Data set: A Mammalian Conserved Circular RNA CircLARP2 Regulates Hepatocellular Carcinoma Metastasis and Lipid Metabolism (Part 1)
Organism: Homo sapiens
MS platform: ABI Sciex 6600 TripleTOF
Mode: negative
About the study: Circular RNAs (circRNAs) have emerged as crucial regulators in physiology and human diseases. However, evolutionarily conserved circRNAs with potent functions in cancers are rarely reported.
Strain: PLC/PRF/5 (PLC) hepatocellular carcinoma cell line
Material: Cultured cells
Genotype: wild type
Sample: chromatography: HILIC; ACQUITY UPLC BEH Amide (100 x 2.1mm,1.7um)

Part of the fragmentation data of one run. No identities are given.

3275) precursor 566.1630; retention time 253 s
Major, >20%: 130.086 / 299.137
Minor, <20%: 156.992 / 228.065 / 300.139

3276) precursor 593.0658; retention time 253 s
Major, >20%: 130.086 / 228.062 / 299.134
Minor, <20%: 156.992

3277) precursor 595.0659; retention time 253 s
Major, >20%: 130.085 / 228.065 / 241.035 / 299.134
Minor, <20%: 59.014 / 130.049 / 131.087 / 132.092 / 156.988 / 203.083 / 229.067 / 230.061 / 300.134 / 301.055 / 301.135 / 339.015

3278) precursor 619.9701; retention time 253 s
Major, >20%: 130.086 / 156.990 / 228.062
Minor, <20%: 59.015 / 254.966 / 299.134 / 326.035

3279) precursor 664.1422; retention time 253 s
Major, >20%: 130.086 / 228.065 / 299.134
Minor, <20%: 156.988 / 300.141

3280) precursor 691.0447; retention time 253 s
Major, >20%: 130.086 / 228.067 / 299.137
Minor, <20%: 156.992 / 326.033 / 397.109 / 495.096

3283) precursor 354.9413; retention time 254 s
Major, >20%: 59.013
Minor, <20%: 156.997 / 158.988

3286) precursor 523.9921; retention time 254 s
Major, >20%: 130.088 / 228.065 / 230.064
Minor, <20%: 59.014 / 131.092 / 132.093 / 156.989 / 158.988 / 229.065 / 241.036

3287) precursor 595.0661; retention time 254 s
Major, >20%: 130.086 / 228.063 / 299.142 / 301.135
Minor, <20%: 131.095 / 156.992 / 158.984 / 229.070 / 230.060 / 241.038 / 300.146 / 301.045 / 339.015

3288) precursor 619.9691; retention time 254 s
Major, >20%: 130.088 / 156.990 / 228.063
Minor, <20%: 59.013 / 299.134 / 326.035

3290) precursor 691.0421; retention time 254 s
Major, >20%: 130.090 / 228.065 / 299.134
Minor, <20%: 156.990 / 300.141 / 326.041 / 397.106 / 495.084

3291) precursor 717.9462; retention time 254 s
Major, >20%: 156.990 / 228.063 / 326.035 / 424.014
Minor, <20%: 130.086 / 254.968 / 299.142 / 352.943

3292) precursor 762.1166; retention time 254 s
Major, >20%: 228.063 / 299.137
Minor, <20%: 130.090 / 156.990 / 300.137 / 326.043 / 397.106 / 424.017 / 468.169 / 495.081 / 566.152

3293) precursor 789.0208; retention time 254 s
Major, >20%: 228.065 / 299.137 / 326.038 / 397.109 / 424.017 / 495.087
Minor, <20%: 130.085 / 156.989 / 229.067 / 254.964 / 300.139 / 352.937 / 521.984 / 593.071

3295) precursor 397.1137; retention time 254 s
Major, >20%: 130.088

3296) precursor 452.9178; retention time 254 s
Major, >20%: 59.016 / 156.990 / 158.990
Minor, <20%: 130.088

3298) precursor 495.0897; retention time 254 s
Major, >20%: 130.086
Minor, <20%: 164.074 / 228.063 / 299.137

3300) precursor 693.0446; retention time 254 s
Major, >20%: 130.086 / 156.989 / 228.063 / 230.060 / 299.134
Minor, <20%: 158.995 / 204.015 / 229.070 / 241.036 / 300.134 / 301.065 / 301.138 / 326.048 / 328.046 / 339.005 / 397.109 / 399.108 / 436.996

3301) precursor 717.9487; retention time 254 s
Major, >20%: 156.990 / 228.063
Minor, <20%: 130.086 / 229.070 / 254.964 / 299.134 / 326.041 / 352.943 / 424.022

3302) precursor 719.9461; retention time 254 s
Major, >20%: 156.990 / 228.065 / 326.041
Minor, <20%: 59.016 / 130.088 / 158.986 / 229.063 / 230.057 / 254.968 / 328.040 / 352.945 / 354.944 / 424.014 / 426.018 / 463.947

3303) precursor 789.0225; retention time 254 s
Major, >20%: 228.063 / 299.139 / 424.017 / 495.084
Minor, <20%: 130.085 / 156.990 / 229.067 / 326.041 / 352.943 / 397.109 / 521.987 / 593.058

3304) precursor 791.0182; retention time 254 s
Major, >20%: 228.063 / 299.137 / 397.112 / 424.011 / 495.087
Minor, <20%: 130.090 / 156.990 / 229.067 / 230.068 / 301.133 / 326.035 / 328.040 / 339.005 / 399.117 / 426.018 / 436.990 / 463.950 / 497.097

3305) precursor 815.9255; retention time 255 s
Major, >20%: 156.992 / 228.063 / 326.035 / 352.945 / 424.017 / 521.994
Minor, <20%: 130.085 / 229.065 / 254.968 / 299.132 / 425.030 / 450.916 / 495.097 / 619.968

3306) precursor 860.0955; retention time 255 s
Major, >20%: 228.065 / 299.137 / 326.033 / 397.109 / 424.022 / 495.087 / 566.159
Minor, <20%: 130.086 / 156.992 / 254.966 / 352.948 / 450.910 / 468.200 / 521.997 / 563.928 / 567.173 / 593.078 / 664.132

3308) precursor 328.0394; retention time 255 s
Major, >20%: 130.088
Minor, <20%: 59.019 / 131.096 / 132.092

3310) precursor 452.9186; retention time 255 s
Major, >20%: 59.014 / 156.990 / 158.988
Minor, <20%: 130.088 / 147.044 / 157.994 / 164.070

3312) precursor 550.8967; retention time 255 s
Major, >20%: 156.990
Minor, <20%: 59.014 / 158.989 / 254.963

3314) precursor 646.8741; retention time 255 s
Major, >20%: 156.990
Minor, <20%: 59.014 / 228.062 / 254.966 / 352.942

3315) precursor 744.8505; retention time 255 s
Major, >20%: 156.992 / 254.968 / 352.945
Minor, <20%: 59.015 / 450.925

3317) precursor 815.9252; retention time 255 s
Major, >20%: 156.990 / 228.064 / 326.040 / 352.942 / 424.016 / 521.987
Minor, <20%: 130.085 / 254.966 / 354.954 / 425.015 / 450.922 / 619.964

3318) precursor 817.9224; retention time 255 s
Major, >20%: 156.992 / 228.062 / 326.038 / 328.032 / 352.942 / 424.019 / 426.021 / 521.996 / 523.985
Minor, <20%: 130.088 / 158.989 / 229.069 / 230.057 / 254.966 / 354.936 / 450.919 / 452.920 / 561.924

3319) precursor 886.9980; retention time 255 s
Major, >20%: 228.062 / 299.132 / 424.016 / 495.087 / 521.993 / 593.064
Minor, <20%: 130.088 / 156.992 / 254.968 / 326.033 / 352.948 / 397.109 / 425.003 / 426.012 / 492.854 / 590.825 / 619.950 / 691.050

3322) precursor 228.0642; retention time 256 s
Major, >20%: 130.088
Minor, <20%: 59.015

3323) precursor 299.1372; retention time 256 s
Major, >20%: 130.086

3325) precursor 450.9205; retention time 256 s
Major, >20%: 59.014 / 156.990

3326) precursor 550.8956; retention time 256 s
Major, >20%: 156.990
Minor, <20%: 59.015 / 158.988

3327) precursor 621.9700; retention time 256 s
Major, >20%: 130.085 / 156.992 / 228.060 / 230.059
Minor, <20%: 59.013 / 132.947 / 158.991 / 229.074 / 254.961 / 256.964 / 326.033 / 328.040

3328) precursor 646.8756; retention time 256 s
Major, >20%: 156.990
Minor, <20%: 59.013 / 228.062 / 254.966 / 352.942

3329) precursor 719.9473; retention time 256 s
Major, >20%: 156.990 / 228.064
Minor, <20%: 59.015 / 130.086 / 158.991 / 229.074 / 230.061 / 254.968 / 256.962 / 326.033 / 328.035 / 328.891 / 352.942 / 354.938 / 424.016 / 426.012 / 463.955

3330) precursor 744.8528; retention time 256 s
Major, >20%: 156.990 / 254.966 / 352.940
Minor, <20%: 59.015 / 228.062 / 353.941 / 450.910

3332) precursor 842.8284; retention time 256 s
Major, >20%: 156.990 / 254.963 / 352.945 / 450.919
Minor, <20%: 354.938 / 548.896

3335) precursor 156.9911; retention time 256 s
Major, >20%: 59.017

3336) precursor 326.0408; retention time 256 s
Major, >20%: 130.088
Minor, <20%: 59.013

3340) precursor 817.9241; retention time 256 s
Major, >20%: 156.992 / 158.991 / 228.064 / 326.043 / 352.948 / 424.013 / 426.015 / 523.995
Minor, <20%: 130.093 / 229.065 / 230.070 / 254.968 / 256.966 / 328.037 / 354.938 / 452.926 / 521.993 / 561.933

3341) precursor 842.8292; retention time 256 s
Major, >20%: 156.992 / 352.942 / 450.922
Minor, <20%: 228.064 / 254.970 / 548.896

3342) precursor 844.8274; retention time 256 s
Major, >20%: 156.990 / 254.963 / 352.945 / 354.943 / 450.925 / 452.917
Minor, <20%: 158.995 / 256.966 / 353.943 / 490.853 / 548.890 / 550.900 / 588.825

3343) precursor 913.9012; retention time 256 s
Major, >20%: 156.992 / 228.062 / 326.040 / 352.942 / 424.010 / 450.922 / 521.990 / 619.960
Minor, <20%: 130.086 / 254.966 / 354.951 / 425.018 / 452.923 / 523.001 / 548.900 / 620.986 / 717.950

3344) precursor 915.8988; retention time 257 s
Major, >20%: 156.988 / 228.060 / 326.038 / 352.937 / 354.946 / 424.016 / 426.015 / 450.913 / 452.917 / 521.993 / 523.992
Minor, <20%: 130.088 / 229.069 / 230.063 / 254.966 / 619.981 / 621.963 / 659.912

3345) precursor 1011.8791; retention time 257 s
Major, >20%: 228.064 / 352.937 / 424.007 / 450.919 / 521.990 / 548.893 / 619.960 / 717.943
Minor, <20%: 156.994 / 254.970 / 326.035 / 354.941 / 425.029 / 426.023 / 522.995 / 523.998 / 646.871 / 815.906

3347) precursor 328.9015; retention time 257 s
Major, >20%: 59.017 / 130.094 / 131.096 / 132.943 / 243.724 / 244.119
Minor, <20%: 60.016 / 231.141 / 241.072 / 241.900 / 243.917 / 245.251 / 246.008

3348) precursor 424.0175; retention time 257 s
Major, >20%: 130.086
Minor, <20%: 59.014 / 156.990 / 228.062

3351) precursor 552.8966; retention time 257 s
Major, >20%: 59.015 / 130.086 / 156.990 / 158.988 / 228.062
Minor, <20%: 157.992 / 256.960

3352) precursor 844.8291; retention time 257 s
Major, >20%: 156.990 / 254.963 / 352.945 / 354.941 / 450.919 / 452.911
Minor, <20%: 59.011 / 158.986 / 228.062 / 256.960 / 353.941 / 490.856 / 548.896 / 550.890 / 588.801 / 588.832 / 648.867

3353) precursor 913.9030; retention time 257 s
Major, >20%: 156.994 / 228.060 / 326.045 / 352.940 / 424.013 / 450.913 / 521.996 / 619.974
Minor, <20%: 130.088 / 254.968 / 256.964 / 353.943 / 354.935 / 425.015 / 452.911 / 522.989 / 548.890 / 717.954

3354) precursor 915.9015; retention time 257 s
Major, >20%: 156.990 / 228.062 / 352.942 / 424.013 / 426.012 / 450.919 / 521.986 / 523.985 / 621.967
Minor, <20%: 254.966 / 326.043 / 354.938 / 426.874 / 452.914 / 522.985 / 524.854 / 619.953 / 659.901

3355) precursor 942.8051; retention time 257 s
Major, >20%: 156.994 / 352.937 / 354.938 / 450.916 / 452.920 / 548.896 / 550.900 / 648.867
Minor, <20%: 158.989 / 228.062 / 254.961 / 256.964 / 353.946 / 424.016 / 451.928 / 523.992 / 621.963 / 646.864

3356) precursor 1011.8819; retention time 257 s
Major, >20%: 156.992 / 352.942 / 424.013 / 450.919 / 521.999 / 548.893 / 619.964 / 717.950
Minor, <20%: 228.060 / 254.963 / 326.048 / 354.946 / 452.908 / 550.900 / 620.958 / 646.860 / 744.819 / 815.911

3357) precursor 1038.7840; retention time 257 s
Major, >20%: 352.945 / 450.916 / 548.893 / 646.864 / 744.850
Minor, <20%: 156.990 / 228.077 / 254.970 / 326.035 / 424.016 / 451.928 / 521.974 / 549.891 / 619.960 / 647.883 / 717.958 / 842.811 / 842.836

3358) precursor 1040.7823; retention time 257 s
Major, >20%: 156.994 / 352.942 / 450.910 / 452.914 / 548.896 / 550.890 / 646.875 / 648.870 / 746.834
Minor, <20%: 254.972 / 353.949 / 354.943 / 451.916 / 549.891 / 647.883 / 744.835 / 784.806 / 844.832

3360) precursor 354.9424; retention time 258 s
Major, >20%: 59.017
Minor, <20%: 156.994 / 158.993

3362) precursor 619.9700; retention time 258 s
Major, >20%: 130.086 / 156.990 / 228.064
Minor, <20%: 59.014 / 326.033

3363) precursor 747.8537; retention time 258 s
Major, >20%: 130.088 / 156.992 / 157.997 / 228.062 / 254.963 / 352.950 / 353.941 / 354.933
Minor, <20%: 59.013 / 158.986 / 159.990 / 255.965 / 256.964 / 257.967 / 355.942 / 451.922 / 452.923 / 453.916

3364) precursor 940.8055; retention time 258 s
Major, >20%: 156.990 / 352.942 / 450.922 / 548.896
Minor, <20%: 254.966 / 353.943 / 646.875 / 744.846

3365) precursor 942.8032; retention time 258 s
Major, >20%: 156.992 / 254.968 / 352.942 / 354.943 / 450.916 / 452.914 / 548.900 / 550.896
Minor, <20%: 158.988 / 256.964 / 353.938 / 451.928 / 453.922 / 549.901 / 588.832 / 646.860 / 648.859 / 686.802

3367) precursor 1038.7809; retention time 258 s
Major, >20%: 352.940 / 450.919 / 548.900 / 646.867 / 744.846
Minor, <20%: 156.995 / 254.963 / 354.933 / 452.920 / 549.891 / 647.872 / 745.851 / 842.820

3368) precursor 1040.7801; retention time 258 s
Major, >20%: 352.940 / 450.916 / 452.920 / 548.903 / 550.893 / 646.878 / 648.874 / 744.846 / 746.846
Minor, <20%: 156.990 / 158.988 / 254.961 / 354.941 / 451.916 / 549.891 / 686.827 / 784.771 / 844.832

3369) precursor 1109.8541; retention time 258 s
Major, >20%: 352.950 / 424.007 / 450.916 / 521.996 / 548.893 / 619.967 / 646.864 / 717.935 / 815.931
Minor, <20%: 156.992 / 228.062 / 354.935 / 452.923 / 550.886 / 619.925 / 648.863 / 744.842 / 913.891

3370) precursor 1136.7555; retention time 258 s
Major, >20%: 352.940 / 450.916 / 548.896 / 646.871 / 744.850 / 842.832
Minor, <20%: 156.987 / 254.970 / 424.001 / 424.019 / 521.999 / 549.894 / 619.964 / 647.893 / 717.932 / 717.947 / 745.832 / 940.797

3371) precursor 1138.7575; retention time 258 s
Major, >20%: 352.940 / 450.910 / 452.920 / 548.893 / 550.886 / 646.867 / 648.874 / 744.835 / 746.857 / 844.828
Minor, <20%: 156.990 / 254.966 / 354.938 / 451.919 / 842.824 / 940.797 / 942.767 / 942.802

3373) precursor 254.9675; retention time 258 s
Major, >20%: 59.017

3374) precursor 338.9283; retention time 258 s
Major, >20%: 59.013
Minor, <20%: 45.002 / 130.062 / 142.978 / 241.040

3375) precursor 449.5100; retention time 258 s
Major, >20%: 59.009 / 130.067 / 130.081 / 142.971 / 241.029

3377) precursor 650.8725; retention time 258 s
Major, >20%: 156.990 / 158.989
Minor, <20%: 59.012 / 157.997 / 254.968 / 256.966 / 294.901 / 352.937 / 354.949 / 356.934 / 394.880 / 394.897

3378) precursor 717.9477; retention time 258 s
Major, >20%: 156.990 / 228.067 / 326.038 / 424.013
Minor, <20%: 130.085 / 158.989 / 229.067 / 254.963 / 352.942
